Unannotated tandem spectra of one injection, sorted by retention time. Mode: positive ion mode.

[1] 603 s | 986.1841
[87.042, 45]
[99.079, 48]
[447.295, 42]
[505.335, 63]
[563.383, 66]
[621.421, 85]
[679.459, 88]
[737.504, 87]
[795.548, 100]
[853.579, 49]
[854.583, 51]
[911.621, 48]
[966.162, 38]
[986.179, 57]

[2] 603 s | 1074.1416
[667.471, 3]
[702.532, 3]
[988.661, 17]
[989.165, 8]
[989.541, 4]
[989.583, 4]
[989.686, 99]
[990.192, 100]
[990.586, 5]
[990.690, 77]
[991.193, 29]
[991.562, 4]
[991.703, 7]
[992.207, 3]

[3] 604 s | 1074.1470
[988.668, 19]
[988.735, 3]
[989.167, 13]
[989.246, 4]
[989.688, 100]
[990.108, 5]
[990.192, 84]
[990.479, 3]
[990.697, 49]
[991.016, 3]
[991.185, 21]
[991.690, 14]
[991.757, 3]
[992.199, 5]

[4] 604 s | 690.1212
[101.073, 15]
[117.091, 15]
[447.294, 13]
[667.455, 74]
[667.792, 100]
[668.128, 61]
[668.458, 23]
[668.807, 21]
[686.441, 31]
[686.799, 30]
[687.128, 30]
[687.478, 21]
[687.541, 14]
[688.514, 15]

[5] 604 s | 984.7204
[87.043, 42]
[117.090, 31]
[389.251, 34]
[447.289, 55]
[505.335, 67]
[563.376, 69]
[621.418, 80]
[679.458, 100]
[737.502, 71]
[738.506, 42]
[795.544, 71]
[853.586, 69]
[911.629, 64]
[969.667, 32]

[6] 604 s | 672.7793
[87.045, 15]
[365.150, 17]
[387.248, 22]
[388.253, 16]
[668.123, 24]
[668.784, 37]
[669.123, 91]
[669.443, 100]
[669.801, 24]
[669.939, 37]
[670.458, 69]
[670.539, 16]
[670.955, 32]
[672.782, 37]

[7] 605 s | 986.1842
[87.043, 29]
[117.091, 35]
[447.295, 38]
[505.329, 38]
[563.373, 42]
[621.420, 64]
[679.462, 63]
[680.469, 40]
[737.500, 55]
[795.544, 67]
[853.584, 54]
[911.630, 39]
[965.661, 30]
[986.189, 100]

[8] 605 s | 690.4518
[365.137, 8]
[525.338, 9]
[667.456, 93]
[667.546, 10]
[667.790, 100]
[668.127, 64]
[668.465, 21]
[686.448, 8]
[686.789, 25]
[687.135, 33]
[687.451, 21]
[687.508, 18]
[688.493, 17]
[690.461, 9]

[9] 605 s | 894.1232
[87.041, 7]
[157.119, 6]
[203.128, 11]
[350.664, 6]
[815.570, 10]
[841.577, 13]
[841.919, 13]
[842.246, 15]
[842.581, 8]
[890.654, 6]
[891.130, 17]
[891.624, 8]
[891.674, 18]
[894.119, 100]

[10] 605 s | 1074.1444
[988.645, 9]
[989.158, 24]
[989.689, 85]
[989.806, 5]
[989.956, 5]
[990.192, 100]
[990.604, 4]
[990.692, 57]
[991.192, 21]
[991.688, 7]
[992.147, 6]
[992.189, 8]
[1070.226, 5]
[1074.145, 4]

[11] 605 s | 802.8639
[87.044, 48]
[117.091, 26]
[203.131, 21]
[261.166, 22]
[488.297, 19]
[799.199, 21]
[799.249, 27]
[799.608, 39]
[800.026, 23]
[800.560, 68]
[800.635, 24]
[800.886, 100]
[801.183, 42]
[801.220, 34]

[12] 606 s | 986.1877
[87.042, 30]
[447.296, 32]
[505.336, 35]
[563.378, 50]
[621.419, 54]
[679.460, 61]
[737.498, 51]
[738.503, 33]
[795.542, 52]
[853.590, 38]
[911.635, 36]
[966.158, 30]
[969.673, 35]
[986.188, 100]

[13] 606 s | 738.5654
[117.091, 8]
[203.130, 10]
[415.315, 8]
[445.287, 6]
[454.307, 6]
[455.319, 7]
[629.120, 8]
[667.782, 7]
[689.446, 11]
[735.454, 51]
[736.452, 20]
[736.484, 27]
[736.620, 14]
[738.569, 100]

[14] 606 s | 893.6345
[87.044, 14]
[157.122, 18]
[175.133, 11]
[510.339, 11]
[553.352, 14]
[841.208, 13]
[841.597, 14]
[841.914, 37]
[842.257, 14]
[842.912, 12]
[890.587, 12]
[891.138, 30]
[891.654, 38]
[893.621, 100]

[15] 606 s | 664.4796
[81.030, 42]
[117.091, 83]
[175.134, 41]
[247.832, 38]
[267.176, 58]
[325.220, 53]
[389.248, 53]
[409.269, 59]
[438.289, 55]
[447.293, 100]
[467.307, 43]
[505.334, 75]
[563.379, 48]
[621.420, 88]

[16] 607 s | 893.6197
[87.039, 6]
[99.082, 8]
[460.651, 7]
[841.577, 20]
[841.912, 15]
[842.246, 8]
[842.587, 9]
[889.401, 7]
[889.727, 7]
[889.944, 7]
[890.619, 9]
[891.139, 7]
[891.651, 23]
[893.618, 100]

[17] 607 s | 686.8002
[89.059, 11]
[115.079, 12]
[157.127, 10]
[215.138, 10]
[619.412, 17]
[667.463, 51]
[667.790, 93]
[668.130, 41]
[668.470, 18]
[683.449, 18]
[683.527, 14]
[684.479, 17]
[684.955, 13]
[686.799, 100]

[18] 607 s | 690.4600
[81.033, 12]
[255.233, 13]
[667.451, 86]
[667.792, 100]
[668.131, 52]
[668.461, 21]
[668.802, 13]
[686.463, 39]
[686.808, 88]
[687.140, 100]
[687.469, 78]
[687.811, 40]
[688.138, 12]
[688.451, 14]

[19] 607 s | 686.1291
[81.027, 16]
[117.088, 24]
[186.122, 18]
[248.169, 14]
[389.247, 25]
[408.263, 14]
[438.291, 16]
[667.458, 58]
[667.793, 59]
[683.494, 15]
[683.980, 15]
[684.408, 14]
[684.498, 16]
[686.131, 100]

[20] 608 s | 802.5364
[87.043, 16]
[117.092, 7]
[510.335, 9]
[639.488, 12]
[798.890, 9]
[799.204, 8]
[799.513, 9]
[799.612, 12]
[799.654, 12]
[800.550, 20]
[800.631, 8]
[800.883, 29]
[801.034, 8]
[802.538, 100]

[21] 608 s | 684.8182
[115.073, 38]
[186.116, 44]
[305.868, 51]
[331.228, 61]
[363.234, 44]
[367.148, 72]
[380.245, 45]
[387.234, 38]
[621.421, 38]
[667.467, 100]
[667.788, 54]
[679.482, 39]
[681.556, 55]
[682.461, 54]

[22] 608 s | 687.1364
[117.091, 14]
[175.131, 6]
[331.231, 5]
[447.299, 7]
[503.325, 6]
[667.462, 18]
[667.793, 19]
[668.119, 7]
[679.456, 8]
[684.459, 6]
[684.823, 7]
[685.366, 7]
[685.432, 74]
[687.138, 100]

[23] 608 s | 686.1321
[247.829, 14]
[272.179, 9]
[305.871, 10]
[467.310, 9]
[503.317, 10]
[667.458, 11]
[667.789, 19]
[668.110, 14]
[677.445, 9]
[679.460, 8]
[683.549, 10]
[684.477, 11]
[684.523, 9]
[686.127, 100]

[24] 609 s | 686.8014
[117.091, 17]
[157.120, 6]
[186.123, 8]
[233.176, 8]
[445.279, 6]
[467.309, 6]
[667.454, 20]
[667.783, 25]
[668.127, 6]
[679.454, 8]
[680.479, 6]
[684.459, 7]
[685.146, 15]
[686.802, 100]

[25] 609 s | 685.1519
[81.031, 92]
[87.044, 74]
[99.080, 79]
[117.091, 84]
[175.129, 54]
[233.176, 64]
[305.870, 56]
[380.263, 72]
[403.245, 54]
[621.421, 71]
[667.464, 96]
[667.801, 60]
[679.456, 75]
[685.151, 100]

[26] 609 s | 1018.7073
[445.273, 5]
[563.378, 4]
[619.409, 4]
[677.446, 4]
[911.627, 4]
[930.604, 3]
[989.682, 12]
[990.190, 13]
[990.657, 5]
[1015.227, 10]
[1015.714, 6]
[1016.226, 10]
[1016.730, 8]
[1018.709, 100]

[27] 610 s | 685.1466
[99.080, 56]
[117.091, 95]
[175.133, 82]
[243.156, 41]
[247.828, 57]
[267.174, 46]
[273.184, 38]
[387.232, 43]
[467.308, 55]
[619.403, 51]
[667.460, 50]
[681.434, 40]
[683.456, 40]
[685.152, 100]

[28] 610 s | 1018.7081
[87.044, 3]
[117.093, 3]
[175.131, 5]
[389.250, 5]
[447.297, 4]
[795.538, 4]
[989.688, 4]
[990.191, 7]
[990.689, 3]
[1015.200, 7]
[1015.718, 10]
[1016.235, 14]
[1016.743, 12]
[1018.715, 100]

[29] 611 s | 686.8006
[99.080, 4]
[117.090, 6]
[175.131, 4]
[233.173, 5]
[267.179, 4]
[305.876, 4]
[389.256, 4]
[447.297, 4]
[496.321, 4]
[621.410, 4]
[667.780, 6]
[684.478, 7]
[685.154, 5]
[686.802, 100]

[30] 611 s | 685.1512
[81.029, 62]
[101.094, 48]
[115.075, 47]
[264.182, 46]
[273.190, 47]
[305.871, 100]
[306.212, 65]
[438.284, 60]
[447.293, 82]
[553.348, 55]
[563.372, 60]
[667.461, 49]
[679.459, 78]
[685.147, 67]

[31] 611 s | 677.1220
[117.090, 9]
[227.812, 5]
[267.177, 4]
[337.106, 45]
[338.106, 11]
[365.136, 100]
[366.139, 23]
[438.789, 4]
[467.310, 4]
[673.516, 4]
[674.495, 4]
[675.443, 6]
[675.505, 5]
[677.123, 38]

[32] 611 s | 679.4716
[99.078, 5]
[337.103, 44]
[338.103, 5]
[365.089, 5]
[365.136, 100]
[366.139, 19]
[438.286, 5]
[663.450, 7]
[676.781, 15]
[677.116, 27]
[677.411, 16]
[677.453, 11]
[677.791, 8]
[679.463, 9]

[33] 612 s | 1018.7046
[99.079, 2]
[117.089, 3]
[503.314, 2]
[505.331, 2]
[621.403, 3]
[795.544, 2]
[853.590, 2]
[969.674, 2]
[989.698, 2]
[1015.225, 3]
[1015.716, 12]
[1016.225, 15]
[1016.733, 20]
[1018.705, 100]

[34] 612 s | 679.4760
[81.029, 7]
[99.079, 4]
[117.092, 5]
[247.831, 5]
[273.184, 6]
[337.104, 39]
[338.107, 8]
[365.135, 100]
[366.139, 13]
[676.788, 24]
[677.122, 22]
[677.409, 19]
[677.462, 17]
[677.790, 7]

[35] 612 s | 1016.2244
[87.041, 14]
[447.285, 14]
[505.326, 18]
[563.378, 39]
[619.401, 19]
[653.943, 13]
[679.463, 46]
[735.481, 13]
[737.496, 17]
[795.536, 23]
[911.634, 18]
[994.696, 15]
[1012.735, 14]
[1016.224, 100]

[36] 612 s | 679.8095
[117.091, 8]
[175.132, 8]
[247.831, 6]
[337.105, 31]
[338.107, 9]
[365.135, 100]
[366.142, 21]
[505.336, 7]
[663.450, 5]
[676.790, 17]
[677.119, 23]
[677.409, 23]
[677.455, 23]
[677.787, 9]

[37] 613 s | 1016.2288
[87.044, 35]
[117.093, 20]
[447.308, 13]
[563.366, 21]
[679.464, 14]
[680.467, 14]
[737.505, 17]
[795.537, 23]
[853.585, 28]
[911.621, 21]
[1008.214, 13]
[1013.714, 19]
[1014.277, 14]
[1016.231, 100]

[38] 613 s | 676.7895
[87.042, 6]
[99.078, 13]
[117.090, 7]
[166.131, 5]
[175.129, 8]
[337.104, 55]
[338.110, 9]
[365.137, 100]
[366.139, 25]
[389.247, 6]
[438.291, 6]
[505.334, 5]
[673.455, 6]
[676.790, 29]

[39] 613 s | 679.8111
[87.042, 8]
[117.091, 10]
[244.167, 6]
[302.209, 6]
[337.105, 41]
[338.110, 11]
[365.136, 100]
[366.140, 20]
[447.289, 6]
[676.792, 24]
[677.122, 28]
[677.414, 20]
[677.456, 27]
[677.797, 11]

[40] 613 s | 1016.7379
[87.044, 26]
[117.090, 24]
[505.332, 20]
[563.378, 15]
[621.422, 15]
[679.460, 24]
[737.502, 24]
[795.549, 26]
[854.574, 14]
[994.679, 15]
[995.184, 23]
[1013.756, 19]
[1015.198, 91]
[1016.733, 100]

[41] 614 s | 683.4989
[117.090, 100]
[186.124, 45]
[215.146, 40]
[247.832, 65]
[337.105, 45]
[365.136, 77]
[366.142, 67]
[389.252, 58]
[438.792, 47]
[447.291, 46]
[496.333, 49]
[563.380, 40]
[679.463, 91]
[680.467, 47]

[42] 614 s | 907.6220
[87.042, 8]
[99.081, 10]
[157.125, 9]
[483.875, 7]
[738.564, 10]
[885.114, 9]
[885.607, 7]
[903.638, 14]
[904.118, 10]
[904.627, 7]
[905.135, 11]
[905.614, 10]
[905.660, 18]
[907.619, 100]

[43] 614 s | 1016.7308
[87.042, 18]
[99.081, 13]
[159.139, 14]
[505.334, 13]
[621.412, 20]
[795.541, 21]
[853.589, 14]
[995.191, 13]
[1012.714, 14]
[1013.239, 13]
[1013.730, 16]
[1014.251, 16]
[1015.217, 45]
[1016.730, 100]

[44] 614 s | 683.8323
[81.030, 43]
[117.091, 100]
[186.125, 54]
[215.144, 50]
[247.831, 44]
[305.875, 46]
[365.136, 58]
[366.138, 43]
[389.252, 45]
[409.274, 44]
[447.293, 60]
[505.330, 57]
[621.424, 45]
[679.464, 85]

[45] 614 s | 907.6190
[87.043, 13]
[242.279, 8]
[738.563, 16]
[855.588, 8]
[884.610, 13]
[885.122, 9]
[885.615, 9]
[903.107, 9]
[903.618, 21]
[904.144, 11]
[904.623, 8]
[905.142, 14]
[905.629, 33]
[907.619, 100]

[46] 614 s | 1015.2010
[87.041, 100]
[99.079, 69]
[117.090, 89]
[313.197, 79]
[505.331, 69]
[621.429, 50]
[677.453, 84]
[679.454, 64]
[737.496, 57]
[795.549, 66]
[853.589, 50]
[969.670, 57]
[994.684, 46]
[1012.726, 46]

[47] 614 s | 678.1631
[81.032, 5]
[117.091, 14]
[175.131, 6]
[247.829, 6]
[273.186, 6]
[337.104, 52]
[338.109, 11]
[365.137, 100]
[366.141, 24]
[367.143, 7]
[409.270, 8]
[447.293, 10]
[496.340, 6]
[505.339, 6]

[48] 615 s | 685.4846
[81.030, 29]
[99.079, 30]
[117.090, 52]
[175.131, 27]
[215.144, 31]
[244.166, 28]
[267.176, 27]
[305.873, 27]
[325.220, 34]
[389.252, 30]
[447.292, 42]
[505.333, 33]
[679.467, 57]
[685.482, 100]

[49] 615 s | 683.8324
[87.042, 71]
[99.080, 57]
[117.090, 81]
[175.132, 69]
[305.874, 60]
[325.220, 62]
[365.135, 50]
[389.249, 58]
[438.288, 47]
[447.292, 68]
[467.310, 46]
[505.330, 52]
[621.423, 98]
[679.463, 100]

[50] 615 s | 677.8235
[81.030, 8]
[87.042, 8]
[117.091, 8]
[247.832, 7]
[337.105, 37]
[338.105, 12]
[365.135, 100]
[366.139, 18]
[389.257, 7]
[409.269, 11]
[438.289, 10]
[467.314, 8]
[505.331, 10]
[675.451, 9]

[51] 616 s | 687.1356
[87.043, 2]
[99.080, 3]
[117.090, 3]
[175.130, 2]
[215.144, 2]
[247.831, 2]
[409.268, 2]
[438.289, 2]
[447.293, 3]
[621.417, 3]
[679.459, 4]
[685.147, 5]
[685.435, 54]
[687.137, 100]

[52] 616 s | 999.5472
[337.103, 100]
[338.108, 21]
[339.110, 3]
[685.434, 17]
[686.437, 8]
[999.538, 2]

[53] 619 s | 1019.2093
[99.079, 2]
[505.336, 1]
[621.417, 2]
[679.458, 2]
[737.502, 2]
[795.536, 2]
[853.588, 2]
[1015.201, 2]
[1015.714, 2]
[1016.228, 9]
[1016.736, 9]
[1017.235, 7]
[1017.688, 15]
[1019.210, 100]

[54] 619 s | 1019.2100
[505.336, 2]
[563.375, 2]
[621.415, 3]
[679.463, 2]
[737.509, 2]
[795.542, 2]
[853.584, 2]
[1015.212, 2]
[1015.706, 2]
[1016.230, 7]
[1016.729, 9]
[1017.235, 8]
[1017.688, 14]
[1019.211, 100]

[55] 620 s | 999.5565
[337.105, 100]
[338.108, 20]
[339.111, 2]
[685.435, 14]
[686.437, 8]
[687.441, 2]

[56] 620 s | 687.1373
[117.090, 2]
[175.132, 2]
[186.123, 2]
[247.830, 3]
[267.177, 2]
[305.872, 2]
[325.217, 2]
[447.294, 2]
[467.310, 2]
[621.419, 2]
[679.468, 3]
[685.151, 5]
[685.437, 79]
[687.139, 100]

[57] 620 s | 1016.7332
[87.042, 15]
[389.247, 12]
[447.293, 19]
[505.329, 13]
[563.376, 14]
[621.419, 21]
[679.460, 24]
[737.502, 19]
[795.551, 23]
[796.544, 11]
[853.587, 19]
[969.661, 11]
[1015.206, 16]
[1016.735, 100]

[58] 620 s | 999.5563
[337.105, 100]
[338.108, 26]
[339.110, 4]
[685.438, 15]
[686.445, 9]

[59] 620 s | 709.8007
[365.135, 65]
[366.137, 27]
[367.141, 8]
[686.803, 90]
[687.080, 6]
[687.137, 100]
[687.476, 70]
[687.804, 46]
[688.145, 10]
[706.129, 15]
[706.478, 20]
[706.816, 12]
[707.108, 9]
[707.491, 13]

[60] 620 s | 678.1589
[186.124, 21]
[233.177, 19]
[247.832, 18]
[337.106, 50]
[365.136, 100]
[389.247, 21]
[439.202, 34]
[447.293, 22]
[495.268, 47]
[551.328, 50]
[607.391, 30]
[621.419, 19]
[663.457, 81]
[664.457, 30]

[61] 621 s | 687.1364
[99.080, 2]
[117.090, 2]
[175.132, 2]
[267.176, 2]
[438.290, 2]
[447.292, 2]
[505.334, 2]
[563.375, 2]
[621.417, 2]
[679.461, 4]
[680.466, 2]
[685.153, 4]
[685.435, 54]
[687.137, 100]

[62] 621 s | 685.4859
[117.090, 56]
[247.830, 48]
[267.178, 51]
[389.252, 53]
[409.265, 42]
[438.288, 51]
[447.294, 84]
[496.331, 48]
[505.335, 61]
[525.354, 45]
[563.374, 57]
[621.419, 78]
[679.461, 100]
[680.464, 47]

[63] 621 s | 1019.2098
[389.250, 1]
[447.294, 2]
[505.335, 2]
[621.417, 2]
[679.460, 2]
[737.500, 2]
[795.538, 2]
[853.588, 2]
[1015.200, 2]
[1016.227, 10]
[1016.732, 10]
[1017.239, 7]
[1017.687, 9]
[1019.210, 100]

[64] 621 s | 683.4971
[117.090, 72]
[175.132, 61]
[380.247, 54]
[389.250, 57]
[409.268, 71]
[438.289, 56]
[447.292, 81]
[467.308, 62]
[505.335, 68]
[525.351, 50]
[563.376, 58]
[621.416, 54]
[663.457, 57]
[679.463, 100]

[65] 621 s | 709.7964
[365.137, 84]
[366.142, 27]
[676.971, 5]
[686.451, 10]
[686.800, 100]
[687.136, 81]
[687.475, 68]
[687.810, 32]
[688.141, 9]
[706.144, 21]
[706.482, 34]
[706.819, 12]
[707.482, 19]
[707.573, 11]

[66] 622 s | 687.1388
[99.080, 2]
[117.090, 3]
[247.830, 2]
[267.177, 2]
[305.871, 2]
[389.250, 2]
[447.294, 2]
[505.336, 2]
[563.375, 2]
[621.417, 3]
[679.461, 3]
[685.149, 4]
[685.437, 39]
[687.138, 100]

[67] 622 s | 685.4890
[99.079, 52]
[117.091, 84]
[175.133, 61]
[186.123, 56]
[247.830, 66]
[389.251, 73]
[438.286, 51]
[447.292, 80]
[467.311, 58]
[496.329, 66]
[505.333, 72]
[563.376, 52]
[621.419, 74]
[679.460, 100]

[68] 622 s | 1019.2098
[505.334, 2]
[563.379, 2]
[621.417, 2]
[679.460, 3]
[737.503, 2]
[738.506, 1]
[795.544, 2]
[853.591, 2]
[911.632, 2]
[1016.232, 8]
[1016.734, 11]
[1017.232, 7]
[1017.685, 6]
[1019.212, 100]

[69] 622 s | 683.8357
[117.090, 87]
[247.829, 63]
[267.179, 59]
[273.188, 61]
[305.872, 65]
[389.251, 61]
[438.286, 59]
[447.292, 61]
[467.310, 59]
[496.330, 54]
[505.335, 77]
[563.378, 79]
[621.417, 66]
[679.465, 100]

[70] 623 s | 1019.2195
[99.080, 1]
[505.343, 1]
[621.415, 2]
[679.462, 2]
[737.506, 2]
[795.551, 1]
[853.585, 2]
[1015.202, 1]
[1015.713, 2]
[1016.231, 12]
[1016.736, 14]
[1017.239, 9]
[1017.690, 7]
[1019.213, 100]

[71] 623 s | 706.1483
[99.077, 5]
[365.137, 100]
[366.140, 21]
[367.150, 5]
[467.319, 5]
[686.806, 37]
[687.139, 36]
[687.472, 34]
[687.801, 14]
[702.988, 5]
[703.463, 7]
[703.832, 9]
[704.466, 9]
[706.149, 63]

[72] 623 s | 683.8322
[117.090, 80]
[175.134, 67]
[247.830, 71]
[267.177, 63]
[305.873, 60]
[389.253, 85]
[409.270, 61]
[438.290, 61]
[447.296, 85]
[467.313, 76]
[505.337, 84]
[563.377, 80]
[621.422, 78]
[679.461, 100]

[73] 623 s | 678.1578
[186.124, 21]
[247.831, 20]
[267.178, 23]
[337.107, 42]
[365.136, 100]
[366.139, 17]
[438.791, 16]
[439.202, 17]
[447.295, 17]
[467.310, 19]
[495.265, 21]
[551.328, 16]
[563.374, 18]
[663.453, 23]

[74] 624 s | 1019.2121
[99.080, 1]
[175.133, 1]
[505.334, 1]
[679.454, 1]
[795.543, 2]
[853.586, 2]
[911.630, 1]
[1015.217, 2]
[1015.745, 1]
[1016.231, 13]
[1016.734, 14]
[1017.231, 11]
[1017.688, 6]
[1019.210, 100]

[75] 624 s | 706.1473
[81.030, 5]
[87.043, 6]
[243.158, 6]
[365.136, 100]
[366.140, 27]
[387.239, 6]
[686.805, 53]
[687.135, 33]
[687.470, 28]
[687.810, 10]
[688.138, 6]
[703.816, 8]
[704.482, 12]
[706.144, 67]

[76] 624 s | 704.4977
[87.043, 16]
[101.097, 12]
[267.174, 8]
[365.136, 100]
[366.131, 12]
[389.252, 10]
[437.284, 9]
[561.370, 9]
[563.374, 8]
[679.457, 10]
[686.799, 38]
[687.138, 27]
[688.151, 9]
[702.504, 16]

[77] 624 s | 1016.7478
[117.090, 36]
[186.124, 38]
[447.294, 77]
[505.339, 41]
[563.378, 100]
[621.417, 74]
[679.462, 73]
[680.468, 65]
[737.499, 100]
[795.541, 76]
[853.582, 46]
[911.622, 59]
[969.678, 47]
[1014.266, 43]

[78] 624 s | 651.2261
[326.725, 2]
[337.105, 100]
[338.103, 15]
[647.427, 6]
[648.109, 3]
[648.432, 7]
[648.773, 11]
[649.108, 3]
[649.426, 5]

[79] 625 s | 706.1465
[99.079, 4]
[117.093, 4]
[175.133, 6]
[365.136, 76]
[366.139, 15]
[447.299, 5]
[686.803, 22]
[687.136, 29]
[687.469, 16]
[687.803, 11]
[703.819, 12]
[704.155, 12]
[704.494, 16]
[706.144, 100]

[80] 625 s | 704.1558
[87.042, 10]
[117.092, 9]
[365.135, 100]
[366.143, 18]
[438.274, 8]
[467.302, 7]
[563.376, 10]
[687.133, 10]
[700.477, 12]
[701.532, 15]
[702.474, 12]
[702.512, 10]
[702.617, 8]
[704.154, 19]

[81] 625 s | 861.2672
[389.258, 4]
[438.784, 4]
[554.873, 5]
[621.418, 5]
[641.435, 4]
[795.541, 5]
[857.616, 7]
[857.673, 14]
[857.983, 4]
[858.676, 19]
[859.274, 9]
[859.612, 23]
[859.676, 6]
[861.261, 100]

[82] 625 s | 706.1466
[87.043, 8]
[117.090, 5]
[175.133, 6]
[186.122, 6]
[215.143, 6]
[365.135, 54]
[366.135, 17]
[686.800, 15]
[687.137, 18]
[687.471, 11]
[702.524, 6]
[704.165, 9]
[704.488, 12]
[706.146, 100]

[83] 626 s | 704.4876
[115.075, 13]
[117.089, 14]
[175.135, 16]
[233.178, 17]
[363.921, 12]
[365.134, 100]
[366.136, 22]
[371.240, 12]
[409.267, 14]
[679.451, 14]
[686.803, 26]
[687.143, 22]
[701.530, 12]
[704.482, 20]

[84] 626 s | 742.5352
[233.171, 7]
[460.279, 94]
[461.279, 15]
[686.799, 20]
[687.134, 64]
[687.469, 45]
[687.798, 16]
[739.179, 9]
[739.486, 11]
[739.531, 11]
[739.572, 10]
[739.818, 9]
[740.501, 8]
[742.537, 100]

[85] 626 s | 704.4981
[81.031, 9]
[87.042, 12]
[115.072, 11]
[117.090, 14]
[175.134, 10]
[215.147, 8]
[337.102, 7]
[365.133, 100]
[366.138, 17]
[505.343, 7]
[679.459, 8]
[680.473, 7]
[686.798, 19]
[687.145, 13]

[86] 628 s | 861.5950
[87.041, 8]
[117.090, 6]
[157.125, 7]
[467.802, 5]
[525.358, 7]
[559.509, 9]
[694.539, 6]
[857.665, 37]
[858.602, 10]
[858.679, 21]
[859.273, 16]
[859.607, 17]
[859.947, 17]
[861.597, 100]

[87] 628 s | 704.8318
[81.031, 17]
[87.042, 35]
[117.090, 29]
[186.120, 24]
[215.148, 19]
[233.175, 15]
[248.162, 16]
[365.135, 100]
[447.295, 13]
[467.307, 31]
[563.376, 14]
[661.452, 14]
[702.499, 16]
[704.835, 26]

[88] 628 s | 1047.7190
[87.043, 6]
[117.094, 3]
[157.120, 2]
[707.448, 2]
[911.623, 3]
[1019.205, 4]
[1019.746, 3]
[1024.196, 7]
[1024.720, 2]
[1044.205, 9]
[1044.726, 13]
[1045.247, 15]
[1045.758, 9]
[1047.724, 100]

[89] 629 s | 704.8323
[81.031, 19]
[87.043, 15]
[117.091, 23]
[157.109, 15]
[175.132, 13]
[233.174, 15]
[325.217, 13]
[365.136, 100]
[389.251, 26]
[445.280, 14]
[447.293, 24]
[563.372, 13]
[679.468, 15]
[704.834, 42]

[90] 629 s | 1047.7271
[87.044, 12]
[117.091, 3]
[679.466, 2]
[737.502, 4]
[853.562, 2]
[1023.696, 4]
[1024.202, 5]
[1024.685, 3]
[1025.202, 2]
[1044.222, 15]
[1044.730, 11]
[1045.238, 22]
[1045.748, 12]
[1047.720, 100]

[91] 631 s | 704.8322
[87.043, 36]
[117.089, 36]
[175.132, 30]
[215.145, 26]
[233.173, 39]
[247.831, 31]
[267.179, 28]
[305.873, 43]
[306.207, 24]
[363.908, 24]
[365.136, 100]
[679.458, 28]
[698.825, 28]
[704.831, 89]

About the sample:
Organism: Homo sapiens
Acquired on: maXis
Material: feces
Data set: Danone fermentation study
